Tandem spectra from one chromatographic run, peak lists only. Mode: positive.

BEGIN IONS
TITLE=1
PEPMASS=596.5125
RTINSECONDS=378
272.200 100
273.204 36
308.300 21
325.322 19
326.323 15
270.188 14
271.192 12
262.004 10
151.007 8
227.207 7
341.290 7
162.991 7
324.194 7
205.201 7
253.879 7
306.280 7
497.246 6
211.164 6
121.086 6
310.301 6
313.869 6
412.896 6
187.185 6
259.113 6
274.202 6
399.172 6
525.023 6
375.921 6
END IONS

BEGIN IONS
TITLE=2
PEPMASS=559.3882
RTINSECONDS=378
272.199 100
288.196 76
270.185 36
273.202 34
289.201 30
290.206 16
172.073 14
316.074 12
271.190 11
151.849 10
183.922 9
393.903 9
292.168 8
406.975 8
419.083 8
116.036 7
134.039 7
164.920 7
464.988 7
288.246 7
187.174 7
272.113 7
347.284 7
291.197 7
318.840 7
412.940 7
219.893 7
288.285 6
END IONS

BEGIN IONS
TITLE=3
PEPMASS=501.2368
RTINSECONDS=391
335.154 100
353.163 71
337.156 27
354.162 25
409.191 24
328.157 22
317.150 21
410.201 18
336.157 17
155.035 15
323.157 13
180.097 12
318.144 12
223.052 12
407.167 11
173.123 11
193.119 11
354.208 11
187.049 11
269.056 11
357.065 10
358.186 10
139.096 10
301.173 10
420.251 10
219.156 10
335.205 10
164.102 9
END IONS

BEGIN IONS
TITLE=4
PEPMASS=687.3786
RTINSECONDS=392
409.188 100
410.194 35
353.164 23
335.150 19
411.193 8
317.144 7
413.262 6
595.327 5
335.190 5
323.158 4
336.156 4
413.184 4
685.429 4
596.337 3
324.160 3
354.167 3
335.330 3
411.257 3
471.060 3
179.119 3
684.277 3
483.197 3
355.163 2
417.274 2
358.171 2
408.133 2
514.252 2
311.261 2
END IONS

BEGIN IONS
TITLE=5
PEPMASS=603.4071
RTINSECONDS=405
603.409 100
533.282 17
327.335 15
328.337 14
346.048 13
381.137 12
528.112 11
331.211 11
258.093 11
142.094 10
479.158 10
441.000 10
310.311 10
372.226 9
201.005 9
229.093 9
311.311 9
469.332 9
475.199 9
263.118 9
345.109 9
443.261 9
549.056 9
283.092 9
277.094 9
320.201 9
291.106 8
215.981 8
END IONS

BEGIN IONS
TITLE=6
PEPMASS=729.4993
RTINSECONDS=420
376.248 100
695.359 44
525.229 36
526.226 35
685.437 26
377.250 22
171.134 19
344.162 18
375.348 18
218.147 17
270.093 17
562.264 15
426.217 15
699.633 14
130.057 14
131.084 14
184.096 14
272.157 14
186.011 13
591.530 13
371.164 13
373.108 13
375.323 13
727.356 13
184.950 13
258.140 13
133.062 12
561.298 12
END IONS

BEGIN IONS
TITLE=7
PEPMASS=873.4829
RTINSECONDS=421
311.258 100
312.257 30
695.353 21
167.138 17
237.221 16
831.102 15
361.182 15
765.986 15
181.107 15
164.158 13
274.970 13
784.339 13
176.065 12
384.214 12
572.987 12
191.022 12
353.363 12
699.413 12
729.325 12
296.119 12
452.241 12
597.328 12
311.295 11
555.113 11
622.056 11
283.105 11
353.176 11
494.850 11
END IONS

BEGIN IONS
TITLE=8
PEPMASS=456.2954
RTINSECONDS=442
238.144 100
200.126 28
109.030 22
99.040 21
266.136 20
127.040 20
284.144 18
301.137 15
229.078 14
182.078 13
354.230 13
121.062 13
225.126 13
123.043 13
281.903 13
340.195 12
239.151 12
196.131 11
164.067 11
176.070 11
186.093 11
206.962 11
102.092 11
177.095 11
222.993 11
224.130 11
264.161 10
307.910 10
END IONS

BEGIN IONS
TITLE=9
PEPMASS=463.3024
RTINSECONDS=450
463.304 100
179.103 15
167.082 14
384.272 13
165.094 12
224.104 12
185.050 11
191.016 11
337.164 11
107.089 11
128.041 10
196.964 10
313.130 10
127.039 10
215.095 10
242.289 10
220.140 10
247.105 10
272.146 10
415.239 10
157.101 9
182.031 9
447.297 9
171.065 9
210.217 9
163.052 9
257.043 9
269.173 9
END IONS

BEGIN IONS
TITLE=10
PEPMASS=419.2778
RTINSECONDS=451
419.274 100
319.184 15
261.074 14
123.118 14
286.174 13
142.059 13
185.077 13
185.995 13
341.080 13
400.058 12
264.002 12
257.776 11
289.003 11
299.251 11
264.151 11
104.054 11
136.074 10
231.086 10
310.300 10
101.056 10
189.011 10
325.171 10
279.036 9
224.143 9
341.290 9
263.111 9
351.818 9
361.235 9
END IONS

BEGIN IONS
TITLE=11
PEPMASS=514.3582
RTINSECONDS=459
117.091 100
186.123 44
389.246 41
313.197 37
371.234 33
215.142 28
133.083 28
181.162 26
233.177 25
447.296 25
262.194 21
379.204 21
89.059 21
168.117 20
175.135 17
137.052 17
221.135 17
177.120 16
241.141 16
242.282 16
512.403 16
211.144 16
255.144 16
506.337 16
90.064 15
412.964 15
495.388 15
235.037 15
END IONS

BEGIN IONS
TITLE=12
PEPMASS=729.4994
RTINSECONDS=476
376.245 100
377.248 36
685.430 25
726.370 11
686.430 10
727.440 9
687.437 8
435.303 8
316.228 8
184.071 7
448.226 7
264.114 7
337.105 7
581.365 7
372.356 6
125.033 6
272.156 6
397.232 6
147.112 6
103.101 6
202.103 6
343.180 5
378.258 5
321.771 5
582.365 5
416.251 5
358.208 5
490.354 5
END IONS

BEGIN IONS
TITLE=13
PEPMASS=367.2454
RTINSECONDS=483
324.324 100
97.105 23
230.120 15
335.956 15
172.081 14
183.186 14
301.863 13
169.103 13
325.331 12
249.897 12
159.068 11
85.099 11
268.283 11
285.025 11
156.143 10
153.096 10
237.105 10
283.276 9
116.047 9
220.967 8
134.991 7
246.106 7
365.682 4
END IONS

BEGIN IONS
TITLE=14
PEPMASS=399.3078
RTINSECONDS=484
399.306 100
285.108 32
397.234 30
397.309 19
392.953 17
195.060 16
180.150 15
183.113 14
254.284 14
312.299 14
131.084 14
296.297 14
133.099 14
160.168 13
145.885 13
91.062 13
245.155 13
309.275 12
203.110 12
284.324 12
236.970 11
366.413 11
95.082 11
364.105 11
329.112 10
354.066 10
379.316 10
256.294 10
END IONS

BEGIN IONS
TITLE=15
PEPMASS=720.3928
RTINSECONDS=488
720.392 100
495.262 24
577.335 24
268.172 23
379.169 20
577.512 19
484.250 18
551.333 17
607.387 17
286.181 16
663.459 15
225.974 15
258.193 14
576.497 14
660.421 14
171.138 13
136.055 12
371.268 12
377.231 12
578.517 12
230.913 12
304.192 11
660.374 11
671.229 11
186.093 11
195.005 11
364.214 11
200.084 11
END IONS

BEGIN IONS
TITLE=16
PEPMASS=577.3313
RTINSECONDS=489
379.168 100
407.200 46
408.204 15
331.203 11
261.139 10
104.995 9
379.227 9
452.254 9
575.399 8
505.329 8
334.154 8
134.144 8
381.178 7
130.082 7
389.257 7
516.333 7
380.172 6
149.018 6
285.260 6
183.943 6
321.243 6
173.125 6
261.199 5
215.097 5
462.209 5
222.147 5
233.113 5
345.267 5
END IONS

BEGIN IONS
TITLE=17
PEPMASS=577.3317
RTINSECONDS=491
379.170 100
407.200 36
577.332 30
380.171 26
233.109 18
104.992 16
261.146 16
149.016 12
505.335 12
381.181 11
331.204 11
408.204 10
379.247 9
108.083 9
575.408 9
119.010 8
413.300 8
447.295 7
157.121 7
447.200 7
402.189 7
421.271 7
129.057 7
243.130 7
546.399 7
313.129 7
404.196 7
546.859 7
END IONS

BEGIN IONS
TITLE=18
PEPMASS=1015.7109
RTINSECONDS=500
685.434 100
686.438 58
687.443 30
280.080 9
349.279 7
352.191 6
152.103 5
727.442 5
351.251 5
355.274 5
354.740 5
669.494 5
685.310 5
408.013 5
672.527 5
686.550 5
687.566 5
688.445 5
681.786 5
423.116 5
201.064 5
351.881 5
500.437 5
522.279 5
545.348 5
395.083 4
524.294 4
597.133 4
END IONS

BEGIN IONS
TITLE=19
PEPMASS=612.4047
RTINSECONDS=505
612.400 100
175.134 25
447.290 22
353.264 17
186.127 15
389.249 12
118.099 12
546.375 12
331.206 11
202.776 11
603.417 11
157.119 10
221.135 10
141.075 10
244.163 10
282.162 10
545.368 9
285.096 9
390.252 9
206.134 9
234.178 9
228.083 9
282.138 9
342.797 8
354.264 8
512.234 8
407.235 8
487.370 8
END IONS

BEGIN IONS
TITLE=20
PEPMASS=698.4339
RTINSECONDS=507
698.435 100
371.172 35
524.473 26
367.250 25
524.516 24
365.269 24
465.254 21
638.405 21
369.200 19
639.409 18
578.454 16
523.475 16
291.122 15
479.259 14
378.245 14
327.175 14
369.277 14
537.398 14
272.848 13
353.352 13
572.303 13
305.720 13
428.256 13
367.214 13
368.336 13
368.450 12
171.138 12
695.409 12
END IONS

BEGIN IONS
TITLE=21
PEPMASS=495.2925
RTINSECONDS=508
495.293 100
185.081 86
167.070 50
139.077 40
435.270 29
307.110 25
251.045 25
323.148 25
165.062 25
233.185 25
364.169 24
234.196 22
420.240 20
441.217 19
122.075 19
186.082 19
363.168 18
238.172 16
381.147 16
137.059 16
194.121 16
376.180 15
183.119 15
121.062 14
280.183 14
436.276 14
59.075 14
95.083 14
END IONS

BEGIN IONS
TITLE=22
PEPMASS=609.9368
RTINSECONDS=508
186.122 100
282.279 93
447.293 92
215.144 88
99.082 85
175.136 72
273.187 71
244.166 67
117.093 60
278.154 51
314.204 48
244.244 45
208.901 43
389.251 42
421.275 38
520.234 36
389.313 34
414.748 34
534.876 34
108.086 33
302.710 33
607.353 32
302.206 31
564.373 31
153.165 31
563.372 31
101.098 30
217.092 30
END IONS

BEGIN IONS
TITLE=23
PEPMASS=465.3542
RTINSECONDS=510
465.355 100
368.346 12
353.229 12
186.942 7
428.824 6
328.319 6
222.073 5
315.187 5
339.061 5
162.129 5
311.290 5
354.265 5
363.290 5
236.135 4
304.019 4
463.348 4
102.066 4
205.993 4
355.227 4
431.248 4
311.089 4
255.172 4
266.184 4
239.145 4
363.104 4
107.093 4
239.176 4
350.254 4
END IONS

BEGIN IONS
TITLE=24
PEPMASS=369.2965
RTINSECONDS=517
369.295 100
324.323 24
85.111 12
286.033 9
325.326 9
285.297 9
183.197 9
232.084 8
111.117 8
225.111 8
48.071 8
165.081 8
240.086 8
294.776 8
188.102 7
109.104 7
136.120 7
274.878 7
174.055 7
130.078 6
275.267 6
326.332 6
184.180 5
233.941 5
289.344 5
355.246 5
253.087 5
268.267 5
END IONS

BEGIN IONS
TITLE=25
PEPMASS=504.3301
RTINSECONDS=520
504.327 100
392.210 41
197.078 25
181.122 23
121.026 17
332.178 14
236.126 12
121.064 12
151.131 11
182.120 11
95.055 10
181.089 10
309.189 10
95.088 10
194.085 10
444.309 10
153.089 9
276.120 9
501.369 9
143.087 9
180.057 9
200.135 9
135.116 9
199.092 9
179.066 9
230.902 9
257.969 9
484.431 9
END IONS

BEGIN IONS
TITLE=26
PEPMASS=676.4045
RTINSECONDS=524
676.404 100
495.262 47
306.169 38
607.391 37
260.163 36
551.318 31
535.473 27
617.381 16
616.388 15
242.167 13
288.155 12
243.133 11
663.456 11
170.118 11
261.184 11
323.214 11
278.227 11
231.096 11
513.297 11
222.118 11
125.093 10
286.138 10
336.179 10
300.739 10
519.436 10
292.165 10
378.317 10
379.248 10
END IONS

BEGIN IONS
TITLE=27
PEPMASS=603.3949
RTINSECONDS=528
603.398 100
361.207 38
409.267 36
543.378 36
521.392 32
301.183 29
223.149 28
544.379 22
431.260 21
325.215 19
134.088 19
492.283 19
330.175 18
362.190 18
279.920 17
455.354 17
390.183 17
523.502 17
224.110 16
254.147 16
326.230 16
333.276 16
361.164 16
385.282 15
389.343 15
215.160 15
256.116 15
261.135 15
END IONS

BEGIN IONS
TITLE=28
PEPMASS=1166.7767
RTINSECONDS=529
504.328 100
505.329 32
502.307 12
503.320 7
506.330 7
590.363 6
504.397 5
845.244 4
255.137 3
585.380 3
663.469 3
603.397 3
366.278 3
507.025 3
876.506 3
503.252 3
507.905 3
736.461 3
690.426 3
486.001 3
687.206 3
483.353 3
660.232 3
310.213 3
369.179 3
499.331 3
420.402 3
505.390 3
END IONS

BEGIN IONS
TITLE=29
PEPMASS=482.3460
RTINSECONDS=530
236.126 100
163.111 49
190.119 27
254.139 23
145.100 18
109.098 16
218.114 16
181.120 15
237.131 14
149.122 13
379.347 12
150.119 11
88.108 11
218.125 11
298.175 11
399.239 11
181.143 10
333.189 10
134.057 10
175.032 10
191.107 10
208.136 10
253.121 10
155.066 10
120.040 9
156.902 9
66.099 9
107.072 9
END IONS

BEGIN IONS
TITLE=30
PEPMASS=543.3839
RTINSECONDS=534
543.385 100
540.342 21
87.044 20
284.284 14
434.267 13
541.349 13
298.921 11
162.905 11
312.300 11
473.025 11
287.009 10
142.085 10
540.841 10
285.274 10
373.143 10
495.377 10
311.257 10
319.309 10
256.158 9
377.074 9
209.034 9
164.097 8
362.820 8
541.503 8
367.287 8
399.236 8
418.281 8
366.217 8
END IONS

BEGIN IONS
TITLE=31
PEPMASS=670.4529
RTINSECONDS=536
670.456 100
186.124 45
157.099 43
447.286 42
117.092 41
331.224 38
505.336 34
332.185 33
608.437 32
506.335 31
563.376 28
215.143 28
362.225 26
291.215 24
389.244 24
361.212 24
418.297 23
363.218 22
302.201 21
361.269 21
141.127 20
133.090 19
155.099 19
248.857 19
553.087 19
99.079 18
244.163 18
418.269 18
END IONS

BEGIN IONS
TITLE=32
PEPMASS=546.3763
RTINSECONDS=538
546.375 100
434.250 48
435.250 22
225.077 22
489.314 20
378.227 14
322.129 13
179.064 12
543.386 12
377.194 10
227.090 9
276.158 8
161.059 7
544.393 7
336.172 7
207.059 7
437.226 7
85.029 6
262.148 6
432.241 6
543.308 6
245.152 6
528.504 6
259.897 6
288.155 6
181.897 5
304.154 5
322.164 5
END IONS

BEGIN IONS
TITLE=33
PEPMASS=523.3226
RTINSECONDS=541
523.322 100
521.309 32
411.196 20
218.118 16
150.134 13
190.121 13
264.120 11
262.110 10
467.256 9
501.336 9
139.131 8
223.147 8
520.287 8
379.238 8
461.748 8
151.093 7
236.145 7
246.146 7
394.175 7
140.073 7
128.068 7
232.138 7
465.242 7
145.098 7
400.241 7
419.257 7
107.049 6
148.114 6
END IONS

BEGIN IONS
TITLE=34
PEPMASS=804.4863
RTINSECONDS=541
804.486 100
801.475 26
802.459 21
802.502 14
359.025 13
152.945 12
685.427 12
743.483 12
182.044 12
336.153 11
745.481 11
688.380 11
369.787 11
746.487 11
451.185 10
96.079 10
394.128 10
604.355 10
324.154 10
362.302 10
801.569 10
117.094 9
418.338 9
458.201 9
85.047 9
367.215 9
686.420 9
293.171 9
END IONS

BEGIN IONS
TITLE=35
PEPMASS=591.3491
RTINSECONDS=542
591.348 100
235.135 47
531.319 45
263.128 43
281.140 35
236.135 25
264.120 23
299.144 23
276.198 22
282.141 20
477.208 19
589.379 19
322.158 18
419.204 18
589.467 17
309.212 15
170.216 15
277.978 15
309.324 14
422.303 14
436.303 14
150.085 14
196.072 14
271.195 14
288.759 14
373.143 14
70.047 13
361.212 13
END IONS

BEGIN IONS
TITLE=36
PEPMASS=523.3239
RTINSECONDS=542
523.323 100
521.321 32
411.211 28
262.107 24
264.118 23
150.092 20
379.247 18
521.458 17
89.065 17
381.328 16
419.363 16
148.078 15
304.195 14
190.085 14
184.118 14
369.248 14
355.084 13
112.051 13
253.115 13
279.134 13
242.953 12
132.098 12
165.148 12
393.252 12
270.191 11
107.992 11
193.147 11
340.229 11
END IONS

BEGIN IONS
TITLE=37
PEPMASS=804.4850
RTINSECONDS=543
804.482 100
801.465 17
744.483 16
664.386 13
140.067 13
726.477 12
381.309 12
684.451 12
802.492 12
632.325 11
178.922 11
219.112 11
514.404 11
429.290 11
688.463 11
115.963 10
166.133 10
506.961 10
88.039 9
340.292 9
379.185 9
361.183 9
394.136 9
423.252 9
488.305 9
742.432 9
243.170 9
563.331 9
END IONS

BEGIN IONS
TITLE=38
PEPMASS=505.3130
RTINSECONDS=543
505.311 100
237.110 35
87.044 16
95.088 15
137.094 15
81.071 14
118.084 14
191.116 14
210.121 14
444.316 14
503.373 14
259.820 14
503.286 13
97.101 13
175.116 13
288.172 13
391.237 13
396.155 12
219.132 12
361.190 12
442.299 12
140.080 12
234.108 12
238.114 12
280.829 12
393.184 12
503.319 12
503.404 12
END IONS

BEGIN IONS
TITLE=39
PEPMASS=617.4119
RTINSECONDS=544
617.411 100
417.270 29
557.384 28
615.578 28
505.284 26
477.311 25
365.189 24
333.138 21
447.251 19
251.137 17
140.067 17
445.271 16
446.241 14
334.137 14
418.291 12
449.006 12
392.280 12
117.092 11
432.451 11
118.084 11
559.469 11
609.523 11
258.160 10
387.186 10
507.275 10
558.354 10
263.073 10
264.145 10
END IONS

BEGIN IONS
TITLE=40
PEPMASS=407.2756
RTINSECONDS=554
295.151 100
183.026 57
407.280 34
296.160 13
107.085 11
185.029 11
123.047 11
187.070 11
190.122 11
297.159 10
242.851 10
155.085 10
184.037 10
405.292 10
336.317 9
111.115 8
184.070 8
95.084 8
295.204 8
349.273 7
405.336 6
253.090 6
165.018 5
234.970 5
184.783 5
333.313 5
END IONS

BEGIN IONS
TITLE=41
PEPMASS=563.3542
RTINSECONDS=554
563.353 100
560.393 45
561.388 34
561.334 29
448.263 25
503.327 20
560.488 16
451.228 15
500.176 15
339.156 15
391.233 14
239.093 13
157.084 13
294.166 13
183.111 13
213.115 13
239.154 13
291.129 13
228.200 13
449.210 13
452.252 13
455.024 13
167.069 12
257.126 12
181.083 12
501.320 12
163.146 12
374.266 12
END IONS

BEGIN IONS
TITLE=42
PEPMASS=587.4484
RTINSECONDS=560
587.449 100
330.209 20
177.066 19
530.345 18
478.231 18
128.067 16
313.273 16
453.684 16
477.288 16
569.390 16
194.098 15
351.747 15
418.200 15
366.119 15
273.219 14
301.217 14
266.104 14
479.223 14
97.061 14
285.126 14
206.950 13
388.195 13
418.264 13
162.053 13
209.244 13
359.303 13
451.293 13
149.129 13
END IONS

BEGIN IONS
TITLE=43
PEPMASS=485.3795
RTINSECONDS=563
485.379 100
326.259 11
348.244 10
221.118 10
460.363 10
153.125 9
255.236 9
260.166 9
295.173 9
371.122 9
260.872 9
175.032 8
285.096 8
462.389 8
135.120 8
383.225 8
102.002 8
192.865 8
132.101 8
483.380 8
157.101 8
159.038 8
167.087 8
185.150 7
469.461 7
214.246 7
256.260 7
377.203 7
END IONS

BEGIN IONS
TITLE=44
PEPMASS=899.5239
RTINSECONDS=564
899.528 100
896.507 27
897.522 17
235.184 17
132.110 13
598.230 13
325.276 13
233.164 13
308.971 12
584.373 12
367.171 12
485.721 12
301.066 12
451.270 12
579.205 12
242.295 11
246.866 11
229.145 11
432.211 11
776.460 11
495.222 11
206.015 11
237.093 11
350.154 11
895.584 11
115.030 10
507.257 10
530.819 10
END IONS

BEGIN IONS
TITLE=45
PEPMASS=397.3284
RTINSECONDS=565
397.326 100
177.085 14
121.064 13
82.947 12
174.121 11
381.313 11
390.989 11
287.194 10
367.352 9
395.681 9
352.318 8
351.237 8
327.164 8
221.985 7
100.968 7
141.959 6
217.081 6
303.298 5
END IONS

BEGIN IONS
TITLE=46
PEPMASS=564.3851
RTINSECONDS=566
564.385 100
504.366 97
482.383 95
392.237 58
370.258 40
452.265 32
258.134 24
371.258 22
483.378 21
259.137 18
284.817 16
505.364 16
240.122 16
280.113 15
506.372 15
282.283 15
309.206 15
350.196 15
391.209 14
153.093 13
348.248 13
262.177 13
420.357 12
267.844 12
253.103 12
262.106 11
433.509 11
244.170 11
END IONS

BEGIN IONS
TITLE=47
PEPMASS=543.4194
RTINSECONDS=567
543.423 100
185.082 55
258.134 45
183.064 33
225.074 26
370.261 23
483.390 19
156.065 17
167.068 16
197.082 14
434.244 13
240.119 13
328.208 13
186.085 12
157.119 12
432.233 11
207.063 11
420.251 10
109.100 10
165.079 10
174.074 10
482.377 10
352.247 10
508.327 10
93.071 9
241.132 9
259.133 9
135.046 9
END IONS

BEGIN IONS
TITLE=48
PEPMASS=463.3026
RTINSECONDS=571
463.301 100
351.179 41
141.053 24
353.189 24
157.047 20
113.061 18
83.046 17
311.124 17
135.084 17
423.330 16
223.843 15
273.262 15
142.054 15
277.100 14
121.103 14
158.055 14
351.218 14
184.888 13
217.157 13
240.234 13
204.137 13
177.064 12
327.053 12
461.394 12
444.074 12
323.150 12
213.069 11
393.206 11
END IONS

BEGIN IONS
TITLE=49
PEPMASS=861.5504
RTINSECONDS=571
527.300 100
471.242 88
415.173 76
472.240 44
528.297 33
637.310 33
581.234 32
693.371 24
685.428 23
619.293 18
732.420 17
564.224 17
563.227 16
731.412 16
323.153 16
199.131 15
529.302 15
149.065 15
473.245 15
675.356 14
787.484 14
201.079 14
582.234 13
686.433 13
338.326 13
583.365 13
244.167 13
549.339 12
END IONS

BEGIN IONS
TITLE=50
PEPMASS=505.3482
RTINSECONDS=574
505.348 100
503.336 48
393.227 44
503.278 26
391.257 15
113.858 13
141.075 13
137.057 12
177.111 12
166.010 11
270.323 11
237.069 10
308.193 10
223.041 10
457.260 9
243.844 9
279.081 9
185.091 9
255.147 9
260.016 9
361.338 9
416.393 9
191.166 9
269.878 9
393.770 8
149.023 8
171.118 8
176.068 8
END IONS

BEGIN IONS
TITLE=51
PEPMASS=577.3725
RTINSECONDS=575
537.309 100
538.313 36
577.372 33
465.249 13
404.205 11
467.250 9
540.331 9
353.117 9
539.316 8
575.456 8
291.224 7
575.208 7
466.246 7
339.277 7
533.393 7
403.203 7
141.051 6
377.210 6
272.773 6
347.147 6
364.208 6
505.315 6
176.060 6
195.061 6
406.182 6
464.530 6
536.376 6
465.319 6
END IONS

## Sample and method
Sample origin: Pseudomonas aeruginosa
MS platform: maXis
Preparation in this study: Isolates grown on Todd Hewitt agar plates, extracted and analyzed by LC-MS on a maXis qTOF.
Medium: Todd Hewitt agar
Material: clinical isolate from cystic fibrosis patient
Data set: CF Strains Todd Hewitt Agar
Tags: Cystic fibrosis, bacterial isolates
Accession: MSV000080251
